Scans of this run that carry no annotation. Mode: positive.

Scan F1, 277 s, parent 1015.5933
[208.0565]=74
[337.2482]=182
[354.1712]=51
[462.2692]=894
[463.2663]=292
[464.2664]=65
[480.2765]=999
[481.2895]=158
[498.2857]=413
[499.2821]=133
[500.2832]=74
[516.2264]=63
[516.3077]=257
[517.2911]=82
[883.7601]=79
[944.0787]=63

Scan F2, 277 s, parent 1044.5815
[462.2677]=288
[480.2793]=303
[481.2831]=62
[498.2887]=332
[499.2810]=174
[500.2868]=72
[516.2944]=595
[517.3017]=176
[518.3070]=59
[533.3251]=362
[534.3262]=118
[538.2711]=92
[539.2882]=62
[1031.5909]=999
[1032.5964]=639
[1033.6115]=344
[1034.5812]=134
[1034.6400]=56

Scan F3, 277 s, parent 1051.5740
[462.2682]=229
[463.2759]=67
[480.2853]=256
[481.2794]=119
[498.2892]=525
[499.2896]=213
[500.2878]=54
[516.2979]=780
[517.3019]=195
[518.3023]=87
[533.3271]=560
[534.3253]=199
[535.3288]=84
[538.2828]=129
[1031.5928]=999
[1032.5947]=592
[1033.5865]=357
[1034.5940]=88

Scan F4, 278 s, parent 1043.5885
[462.2723]=189
[463.2670]=96
[480.2790]=272
[481.2770]=146
[498.2360]=61
[498.2888]=421
[499.2917]=221
[516.2952]=646
[517.3000]=98
[533.3207]=320
[534.3257]=142
[535.3420]=42
[538.2818]=108
[1031.5939]=999
[1032.5978]=528
[1033.5872]=213
[1034.6168]=67
[1035.5861]=55

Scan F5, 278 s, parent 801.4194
[102.0537]=92
[290.1281]=61
[337.2563]=98
[438.1425]=64
[462.2633]=999
[463.2678]=324
[464.2660]=132
[480.2818]=797
[481.2828]=121
[498.2871]=586
[499.2754]=127
[500.2963]=112
[516.3025]=392
[517.2990]=103
[533.3251]=84
[538.2928]=115
[539.2990]=102
[568.3225]=67

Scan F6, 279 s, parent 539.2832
[126.0228]=106
[148.0037]=999
[150.0002]=114
[319.2309]=98
[337.2486]=195
[359.2386]=128
[377.2463]=167
[395.2520]=240
[413.2633]=212
[462.2628]=165
[465.2733]=95
[484.2518]=413
[485.2490]=223
[500.2085]=134
[502.2007]=120
[502.2433]=161
[520.2735]=145
[522.2472]=106

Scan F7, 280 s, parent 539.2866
[107.0883]=146
[126.0204]=107
[148.0040]=999
[149.0042]=93
[157.0991]=141
[184.0706]=139
[199.1548]=97
[337.2530]=179
[359.2406]=133
[395.2556]=151
[413.2652]=201
[462.2650]=89
[484.2523]=377
[485.2335]=124
[486.2413]=116
[502.2578]=128
[503.2674]=119
[520.2756]=244

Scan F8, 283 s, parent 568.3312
[104.1091]=288
[105.1041]=47
[124.9960]=53
[139.1096]=40
[184.0078]=44
[184.0493]=53
[184.0758]=999
[209.0234]=46
[233.1640]=49
[237.0814]=45
[239.0010]=40
[277.1776]=46
[428.1704]=50
[489.9726]=40
[516.1987]=103
[518.1443]=45
[534.2214]=43

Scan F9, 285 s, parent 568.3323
[104.1085]=179
[127.0366]=42
[184.0747]=999
[185.0935]=42
[185.1109]=58
[195.0013]=42
[200.0409]=53
[224.1068]=41
[245.0778]=59
[320.6536]=48
[377.0974]=42
[516.1898]=129
[534.2068]=54
[568.3310]=60

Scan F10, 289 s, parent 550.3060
[104.1062]=251
[125.0017]=62
[149.0964]=47
[184.0731]=999
[185.0704]=53
[534.3246]=128

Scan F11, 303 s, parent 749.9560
[339.2747]=48
[464.2051]=58
[464.2858]=999
[465.2344]=45
[465.2852]=303
[466.2840]=106
[482.2923]=419
[483.2999]=134
[500.3127]=76

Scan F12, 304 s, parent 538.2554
[148.0020]=61
[166.0092]=41
[184.0705]=85
[197.1249]=37
[246.2267]=38
[350.1017]=41
[403.1605]=44
[493.7484]=47
[496.3549]=55
[502.2296]=55
[502.2592]=47
[504.2756]=55
[520.0714]=40
[520.2425]=282
[521.2474]=75
[522.2501]=68
[536.2333]=124
[538.2546]=999

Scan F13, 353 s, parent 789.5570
[84.0469]=48
[86.0957]=53
[120.0792]=46
[129.1001]=113
[159.0908]=57
[184.0722]=999
[199.1032]=51
[200.1369]=45
[211.1432]=56
[227.1720]=49
[228.1319]=53
[244.1631]=65
[318.6938]=60
[523.4972]=56
[536.3248]=41
[786.5814]=42
[787.5994]=67

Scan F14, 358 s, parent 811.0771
[86.0975]=82
[120.0843]=130
[130.0484]=79
[130.0682]=132
[159.0777]=102
[181.0531]=80
[183.1521]=133
[184.0740]=999
[199.1787]=81
[215.1340]=103
[228.1347]=164
[243.1323]=108
[259.0881]=132
[327.2005]=110
[355.1994]=145
[359.1871]=79
[437.2093]=89
[627.5503]=97

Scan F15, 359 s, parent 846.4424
[119.0847]=601
[120.0840]=48
[135.0794]=244
[147.0643]=55
[281.1377]=318
[282.1383]=58
[415.2104]=999
[416.2147]=276
[417.2164]=43
[432.2337]=41
[437.1886]=148

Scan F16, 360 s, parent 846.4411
[119.0848]=902
[120.0880]=135
[129.1025]=82
[135.0797]=274
[147.0641]=129
[159.0919]=72
[183.1520]=63
[184.0746]=67
[256.1230]=42
[281.1371]=290
[282.1396]=81
[397.2003]=60
[415.1526]=60
[415.2117]=999
[416.2146]=270
[417.2177]=45
[432.2333]=41
[437.1951]=166

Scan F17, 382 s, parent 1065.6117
[106.0476]=77
[184.0730]=991
[185.0765]=55
[337.2685]=110
[361.2706]=94
[520.2596]=42
[520.3377]=999
[521.3442]=210
[522.2858]=146
[522.3425]=63
[528.2767]=71
[542.3084]=46
[544.3331]=140
[546.2800]=167
[547.2895]=54

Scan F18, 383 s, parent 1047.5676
[184.0730]=214
[269.2206]=71
[361.2710]=202
[362.2775]=44
[478.2809]=53
[481.2319]=57
[484.2745]=165
[500.2791]=58
[502.2903]=999
[503.2927]=334
[504.3093]=119
[520.3408]=76
[524.2613]=44
[544.3347]=196
[545.3246]=47
[546.2655]=69
[547.2805]=75
[549.2847]=44

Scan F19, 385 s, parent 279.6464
[86.0938]=121
[104.1066]=345
[112.9903]=253
[125.0001]=134
[131.0025]=74
[149.0097]=95
[162.9468]=206
[172.9528]=68
[180.9554]=97
[181.0258]=127
[184.0728]=999
[185.0721]=123
[190.9634]=82
[198.9715]=152
[210.9672]=151
[216.9755]=160
[228.9775]=155
[240.0949]=74

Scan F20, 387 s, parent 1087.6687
[104.1060]=168
[184.0732]=134
[520.3391]=999
[521.3390]=274
[522.3489]=52
[542.3198]=135
[544.3378]=976
[545.3415]=243
[546.3408]=50
[566.3235]=79
[568.3383]=846
[569.3400]=235
[570.3436]=46
[671.4366]=46
[1087.6686]=593

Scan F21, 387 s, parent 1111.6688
[104.1075]=267
[106.1186]=54
[184.0759]=195
[520.3412]=204
[523.3572]=49
[526.3367]=52
[542.3132]=156
[543.3170]=66
[544.3364]=999
[545.3395]=287
[546.3402]=97
[566.3150]=136
[567.3233]=57
[568.3337]=627
[569.3418]=318
[590.3130]=49
[1109.6594]=52
[1111.6638]=365

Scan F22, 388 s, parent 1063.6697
[104.1062]=168
[138.0532]=40
[184.0725]=214
[185.0734]=46
[502.3283]=53
[520.3386]=999
[521.3436]=311
[542.3205]=121
[543.3265]=61
[544.3407]=940
[545.3430]=243
[566.3244]=56
[623.4370]=42
[647.4397]=51
[1063.6671]=257

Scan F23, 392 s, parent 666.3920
[120.0721]=53
[125.0052]=60
[137.0540]=50
[143.0832]=54
[146.9829]=52
[177.1616]=51
[184.0717]=999
[185.0669]=79
[207.9984]=101
[224.1436]=67
[293.2139]=88
[312.2625]=57
[326.0761]=53
[359.2205]=314
[360.2208]=66
[479.0011]=50
[622.0337]=265
[640.1582]=53

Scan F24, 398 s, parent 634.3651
[174.0751]=195
[184.0318]=41
[184.0729]=999
[185.0789]=105
[634.3677]=83

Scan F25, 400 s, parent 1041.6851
[104.1059]=152
[184.0727]=167
[496.3387]=999
[497.3428]=271
[498.3441]=62
[546.3531]=883
[547.3542]=268
[548.3602]=79
[1041.6807]=374

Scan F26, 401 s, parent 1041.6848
[104.1076]=352
[184.0765]=214
[496.3373]=999
[497.3376]=262
[498.3466]=45
[518.3292]=106
[546.3549]=819
[547.3597]=330
[548.3675]=63
[1041.6819]=258

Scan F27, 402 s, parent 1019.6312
[96.0439]=49
[104.1062]=87
[184.0731]=44
[496.3397]=999
[497.3426]=318
[498.3424]=69
[518.3181]=174
[522.3099]=50
[522.3652]=67
[625.4435]=43
[1017.7014]=352

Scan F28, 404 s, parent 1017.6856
[84.0764]=46
[104.1046]=74
[184.0729]=961
[185.0737]=77
[198.0906]=47
[441.3163]=45
[496.2763]=57
[496.3368]=999
[497.3447]=159
[498.3438]=79
[510.3471]=97
[518.3237]=151
[519.3305]=50
[522.3537]=469
[523.3561]=162
[625.4552]=53
[1017.6851]=270

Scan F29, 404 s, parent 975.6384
[104.1076]=203
[127.0396]=41
[184.0744]=230
[281.0589]=52
[496.3368]=999
[497.3433]=231
[498.3504]=50
[522.3580]=59

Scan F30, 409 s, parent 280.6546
[86.0948]=149
[104.1071]=452
[112.9902]=175
[124.9985]=184
[136.9268]=243
[149.0094]=112
[154.9390]=90
[162.9478]=167
[172.9524]=135
[180.9583]=173
[184.0715]=999
[190.9629]=89
[192.9550]=102
[198.9681]=258
[216.9727]=102
[226.0143]=76
[228.9753]=191
[258.0378]=122

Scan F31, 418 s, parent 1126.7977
[184.0740]=223
[366.1223]=98
[509.3203]=54
[599.5208]=56
[635.3845]=55
[723.4882]=125
[781.5412]=64
[781.5716]=78
[782.4808]=67
[782.5767]=999
[783.4921]=104
[783.5688]=370
[784.5706]=180
[786.6007]=71
[796.3290]=55
[808.5728]=83
[810.5688]=87
[868.6412]=59

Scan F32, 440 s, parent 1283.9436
[86.0988]=60
[104.0805]=63
[104.1081]=102
[184.0761]=657
[524.3697]=829
[525.3260]=75
[525.3808]=316
[526.4050]=57
[538.3832]=62
[546.3465]=97
[547.3422]=57
[759.5771]=57
[760.5858]=689
[761.5896]=256
[762.6089]=144
[764.6124]=54
[1281.9543]=76
[1283.9437]=999

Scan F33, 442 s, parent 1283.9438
[104.1067]=146
[184.0723]=549
[185.0683]=67
[524.2746]=53
[524.3677]=999
[525.3777]=360
[526.3688]=109
[538.3907]=65
[758.5488]=55
[760.5807]=696
[761.5854]=345
[762.5776]=96
[763.5961]=41
[863.6670]=40
[864.6747]=44
[1281.9293]=82
[1283.9354]=932

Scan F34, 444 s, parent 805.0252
[104.1052]=79
[184.0389]=76
[184.0743]=999
[185.0742]=68
[229.0002]=65
[313.2711]=92
[420.3044]=53
[511.3656]=59
[546.3301]=78
[546.3600]=130
[601.7563]=55
[636.4656]=55
[750.5435]=56
[755.5267]=53
[802.4682]=88
[803.4070]=53
[803.4703]=68

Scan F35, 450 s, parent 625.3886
[184.0725]=999
[185.0757]=58
[540.0021]=67
[622.0308]=464
[623.0361]=115

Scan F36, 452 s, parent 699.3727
[99.0409]=58
[104.1003]=42
[109.1023]=71
[171.1214]=40
[184.0720]=999
[185.0773]=73
[193.0837]=40
[204.9985]=47
[236.0846]=41
[339.2942]=67
[341.3040]=75
[342.3098]=41
[355.2998]=47
[395.3144]=93
[425.3267]=78
[439.3367]=466
[440.3408]=238
[463.3258]=111

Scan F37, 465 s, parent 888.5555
[184.0710]=999
[185.0765]=55
[341.3021]=114
[627.5266]=104
[886.5238]=52
[888.5524]=66

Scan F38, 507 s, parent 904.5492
[104.1054]=59
[107.0863]=67
[167.1114]=53
[184.0731]=999
[268.0134]=57
[283.9908]=144
[305.9783]=102
[313.2733]=64
[322.0025]=72
[341.2920]=58
[506.3505]=60
[626.5291]=49
[628.5475]=128
[645.4696]=70
[696.4713]=49
[782.5970]=49
[850.5049]=58

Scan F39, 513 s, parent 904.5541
[107.0457]=45
[184.0722]=999
[185.0511]=54
[185.0740]=77
[262.1290]=42
[265.2456]=41
[268.0016]=121
[283.0151]=59
[283.9966]=103
[285.0052]=44
[305.9839]=145
[324.9934]=45
[339.2811]=44
[586.7832]=46
[606.3099]=42
[627.5341]=57
[628.5426]=81
[705.4174]=41

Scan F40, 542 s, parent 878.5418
[184.0716]=999
[185.0737]=46
[268.0037]=59
[281.9928]=42
[283.9963]=226
[285.0038]=114
[305.9831]=111
[575.4935]=40
[576.5078]=42

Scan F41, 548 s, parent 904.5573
[149.1319]=62
[184.0726]=999
[185.0801]=62
[265.2472]=80
[268.0080]=320
[283.0127]=99
[283.9962]=506
[284.9941]=130
[305.9444]=94
[305.9798]=113
[341.3055]=150
[475.0800]=57
[498.1404]=68
[506.3608]=84
[599.5015]=62
[605.5366]=61
[627.5309]=96
[628.5258]=122

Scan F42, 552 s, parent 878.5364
[104.1081]=56
[124.9933]=56
[184.0744]=999
[208.0000]=70
[264.1224]=62
[268.0025]=319
[269.0050]=70
[283.9944]=282
[284.9973]=162
[285.9977]=62
[305.9756]=81
[313.2802]=109
[321.9882]=56
[560.2462]=88
[562.2579]=56
[577.5057]=66
[578.5192]=52
[601.5435]=56

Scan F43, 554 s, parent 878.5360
[184.0725]=999
[207.9987]=57
[266.0124]=94
[268.0044]=323
[269.0117]=71
[282.0045]=51
[283.9974]=294
[284.9605]=51
[305.9764]=157
[321.9973]=46
[490.3000]=55
[533.1589]=66
[562.2608]=46
[577.4714]=47
[577.5132]=68
[579.5322]=91
[599.5139]=55
[859.6000]=52

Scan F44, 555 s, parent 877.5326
[104.1068]=94
[146.9709]=43
[184.0403]=60
[184.0726]=999
[185.0738]=64
[186.0744]=62
[207.9960]=105
[268.0031]=173
[283.9947]=361
[284.9949]=135
[305.9707]=49
[322.0118]=171
[326.0197]=43
[550.3546]=46
[562.2480]=78
[577.5146]=131
[599.5088]=64
[874.5306]=77

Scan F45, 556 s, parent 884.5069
[98.1008]=66
[121.0999]=66
[184.0731]=999
[185.0729]=110
[193.1154]=82
[268.0008]=172
[283.0317]=65
[283.9949]=172
[305.9785]=531
[309.0162]=83
[341.2982]=97
[384.3279]=64
[464.2250]=102
[590.3102]=65
[603.5332]=68
[626.5076]=64
[627.5496]=141
[850.4716]=61

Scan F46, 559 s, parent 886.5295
[104.1065]=53
[173.1234]=52
[184.0734]=999
[185.0737]=70
[284.0015]=241
[293.1305]=52
[305.9781]=125
[315.2304]=50
[323.0125]=67
[337.2599]=49
[341.2921]=76
[590.4972]=78
[603.5035]=50
[603.5428]=85
[625.5279]=59
[630.2274]=51
[786.3544]=51
[871.2628]=53

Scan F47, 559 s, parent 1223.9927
[423.3209]=999
[424.3234]=273
[425.3309]=51
[441.3301]=155
[442.3353]=47
[823.6586]=187
[824.6539]=78

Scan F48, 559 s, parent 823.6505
[184.0733]=999
[185.0771]=102
[423.3213]=276
[424.3268]=93
[441.3309]=68

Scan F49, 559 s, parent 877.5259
[184.0720]=999
[185.0669]=129
[199.1527]=41
[257.1345]=44
[268.0031]=163
[281.9992]=77
[283.9998]=275
[284.9930]=94
[303.9854]=43
[305.9795]=49
[321.9895]=60
[322.0265]=45
[324.0123]=49
[421.2712]=44
[525.2615]=51
[576.5168]=44
[577.5193]=118
[578.5159]=45

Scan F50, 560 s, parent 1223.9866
[423.3224]=999
[424.3245]=305
[441.3326]=149
[442.3335]=55
[823.6595]=158
[824.6549]=58

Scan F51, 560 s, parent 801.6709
[184.0732]=676
[185.0758]=62
[401.3403]=999
[402.3432]=304
[403.3494]=46

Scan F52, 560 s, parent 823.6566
[184.0727]=999
[185.0776]=72
[423.3183]=432
[424.3224]=129
[441.3356]=89
[442.3365]=41

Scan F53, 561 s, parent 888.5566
[86.0925]=41
[113.0884]=44
[184.0725]=999
[185.0835]=97
[186.0740]=44
[268.0011]=70
[268.0552]=40
[283.0160]=43
[284.0039]=174
[284.9951]=157
[322.0126]=46
[509.0987]=41
[570.2792]=47
[593.4990]=41
[606.5403]=41
[627.5487]=78
[852.5143]=44
[886.5775]=52

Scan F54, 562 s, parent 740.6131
[109.0966]=44
[147.1178]=94
[161.1332]=76
[184.0714]=999
[185.0689]=128
[186.0776]=148
[203.1761]=50
[211.1472]=41
[223.0654]=50
[311.2555]=84
[328.2177]=41
[369.3561]=59
[370.3661]=64
[401.3386]=48
[599.4924]=74

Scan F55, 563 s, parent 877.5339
[104.1084]=58
[184.0717]=999
[185.0772]=65
[208.0032]=52
[268.0096]=191
[269.0045]=88
[282.0088]=70
[283.9958]=574
[284.0815]=59
[284.9968]=92
[286.0064]=55
[322.0188]=111
[325.0108]=50
[562.2543]=67
[563.2552]=65
[575.5001]=65
[578.2357]=59
[578.2824]=75

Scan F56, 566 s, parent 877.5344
[139.0802]=52
[153.0853]=56
[184.0710]=999
[267.9944]=170
[268.9986]=104
[281.9862]=54
[283.9956]=630
[284.9977]=166
[285.9994]=60
[293.2120]=70
[322.0128]=158
[324.9884]=52
[479.3336]=54
[562.2437]=58
[577.5264]=92
[578.5221]=68
[603.5551]=90
[606.2385]=49

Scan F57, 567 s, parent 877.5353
[104.1079]=76
[105.0599]=67
[184.0719]=999
[185.0775]=119
[266.0049]=91
[268.0023]=440
[283.9946]=574
[305.9775]=81
[322.0141]=125
[325.9990]=79
[341.3081]=88
[446.1106]=74
[507.2462]=87
[575.4932]=121
[577.5167]=85
[578.5396]=91
[600.5175]=105
[860.3067]=64

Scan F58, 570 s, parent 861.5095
[184.0734]=999
[185.0754]=128
[208.0002]=50
[225.0746]=52
[239.2442]=42
[268.0038]=123
[281.9838]=46
[284.0012]=204
[284.9962]=64
[322.0160]=82
[323.0113]=49
[577.5244]=51
[623.5009]=92
[672.5237]=50
[673.4962]=66
[858.5823]=54
[859.5772]=42

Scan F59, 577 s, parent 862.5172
[125.0030]=57
[173.1286]=55
[184.0732]=999
[185.0744]=169
[211.1004]=63
[268.0039]=195
[269.0014]=67
[282.0025]=73
[283.9417]=65
[283.9965]=208
[284.9962]=97
[286.0011]=63
[322.0136]=102
[323.0105]=59
[424.2491]=62
[562.2034]=54
[577.5296]=60
[605.5419]=58

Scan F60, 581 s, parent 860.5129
[104.1087]=58
[145.1014]=44
[184.0728]=999
[203.1875]=69
[215.1678]=45
[265.9881]=67
[268.0056]=285
[269.0071]=71
[282.0093]=44
[283.9960]=287
[305.9819]=85
[306.9790]=48
[322.0139]=89
[577.5177]=105
[672.4929]=81
[857.4944]=68
[857.5937]=91
[858.6079]=89

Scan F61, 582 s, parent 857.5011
[105.0671]=58
[107.0866]=65
[184.0724]=999
[185.0769]=77
[207.9969]=126
[268.0057]=70
[269.0017]=95
[283.9952]=203
[305.9796]=363
[322.0003]=65
[361.2691]=67
[385.2613]=100
[671.5145]=117
[672.4971]=112
[673.5136]=132
[855.5462]=63
[855.5866]=61
[857.4936]=79

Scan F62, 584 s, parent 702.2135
[184.0735]=945
[223.0632]=711
[224.0630]=117
[225.0439]=224
[281.0547]=201
[285.0074]=316
[297.0850]=123
[299.0612]=588
[341.0164]=128
[355.0708]=999
[356.0707]=423
[359.0335]=517
[360.0208]=300
[361.0273]=134
[371.1052]=254
[429.0937]=254
[431.0875]=121
[445.1188]=163

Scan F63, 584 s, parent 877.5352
[184.0742]=884
[185.0761]=104
[268.0048]=730
[269.0079]=134
[279.2742]=84
[283.9982]=999
[284.9985]=150
[286.0009]=73
[289.1881]=68
[305.9773]=192
[322.0193]=141
[575.4981]=117
[577.5179]=236
[578.5104]=116
[579.2831]=72
[579.5389]=74
[586.2609]=94
[587.2576]=80

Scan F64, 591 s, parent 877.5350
[102.0926]=77
[184.0710]=719
[207.9962]=118
[266.0095]=162
[268.0045]=973
[268.9719]=89
[269.0004]=81
[281.9878]=144
[283.9996]=999
[285.0037]=132
[322.0110]=225
[325.0047]=122
[575.5074]=125
[576.5143]=74
[577.5193]=442
[578.5244]=90
[579.5280]=143
[748.5282]=91

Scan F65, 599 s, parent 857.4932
[97.0977]=54
[146.9805]=66
[184.0702]=999
[185.0886]=68
[207.9977]=87
[268.0057]=112
[269.0167]=56
[281.9989]=57
[283.0114]=69
[283.9922]=234
[285.0012]=185
[305.9803]=321
[306.9881]=98
[385.2587]=92
[577.5178]=54
[671.5139]=59
[672.5213]=90
[673.4998]=60

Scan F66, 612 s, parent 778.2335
[184.0713]=416
[186.0775]=129
[223.0380]=85
[223.0614]=340
[284.9935]=96
[297.0861]=82
[299.0599]=372
[355.0667]=999
[356.0624]=235
[357.0691]=242
[359.0289]=176
[359.0644]=87
[371.1039]=357
[389.3029]=128
[415.0318]=82
[429.0896]=107
[445.1179]=104
[723.4760]=86

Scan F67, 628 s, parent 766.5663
[101.0774]=44
[159.0759]=42
[184.0730]=999
[185.0728]=175
[186.0771]=50
[247.0155]=48
[256.2174]=42
[264.2604]=44
[267.0853]=48
[293.2105]=142
[294.2202]=68
[365.3134]=45
[369.3564]=46
[383.3327]=127
[415.2563]=48
[625.4955]=45
[627.5275]=103

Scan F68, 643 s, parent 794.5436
[123.0641]=54
[139.0736]=63
[141.0480]=68
[184.0733]=999
[185.0790]=225
[186.0758]=144
[191.1782]=55
[226.1344]=64
[233.2273]=52
[250.2476]=60
[293.2062]=103
[319.1234]=59
[388.2194]=70
[557.0044]=59
[606.5723]=52
[736.4638]=52
[791.5770]=54

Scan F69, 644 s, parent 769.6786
[179.0040]=56
[184.0729]=999
[185.0800]=43
[186.0794]=49
[197.0220]=46
[199.0154]=40
[213.0038]=49
[214.9880]=55
[217.0067]=55
[229.0005]=102
[231.0588]=47
[248.9887]=49
[333.1431]=51
[369.3434]=42
[383.3268]=71
[769.6808]=115

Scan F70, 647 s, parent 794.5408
[85.0661]=66
[150.0991]=49
[179.1760]=44
[184.0718]=999
[185.0774]=124
[219.2001]=50
[233.0832]=55
[277.2126]=78
[611.4749]=101

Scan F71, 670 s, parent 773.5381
[124.9975]=66
[145.0973]=54
[146.9825]=59
[149.1349]=70
[162.9521]=55
[172.9804]=62
[184.0731]=999
[185.0726]=194
[197.0128]=65
[214.9788]=62
[359.1483]=56
[397.3511]=59
[403.1661]=80
[405.1879]=166
[406.1794]=83
[407.1608]=74
[407.2043]=175
[409.2379]=86

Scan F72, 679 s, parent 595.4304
[142.9356]=78
[177.0461]=102
[209.0798]=86
[215.1813]=55
[227.0893]=999
[228.0617]=50
[228.0909]=205
[310.3068]=71
[595.4312]=260

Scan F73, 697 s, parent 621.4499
[142.9325]=138
[191.0414]=150
[196.0658]=208
[253.1033]=999
[290.9174]=169
[311.9404]=191
[325.9700]=138
[329.9441]=169
[332.9530]=140
[393.9694]=140
[413.9792]=159
[415.9502]=290
[456.0084]=188
[475.9871]=548
[477.9879]=270
[540.0135]=422
[558.0101]=145
[621.4510]=188

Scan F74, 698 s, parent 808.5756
[125.0017]=60
[146.9824]=276
[184.0210]=54
[184.0430]=54
[184.0735]=999
[186.0872]=43
[264.2723]=122
[625.5002]=50
[626.4249]=40
[627.4549]=82
[629.4736]=54
[748.4783]=49
[749.5056]=127
[750.5912]=43
[751.5039]=44
[806.5609]=40
[808.5835]=79

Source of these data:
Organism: Mus musculus
Acquired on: maXis
Study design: Blood samples from antibiotic-treated mice were profiled by mass spectrometry.
Material: blood
Method: maXis qTOF
Study: Antibiotic Mice blood 2.11.19
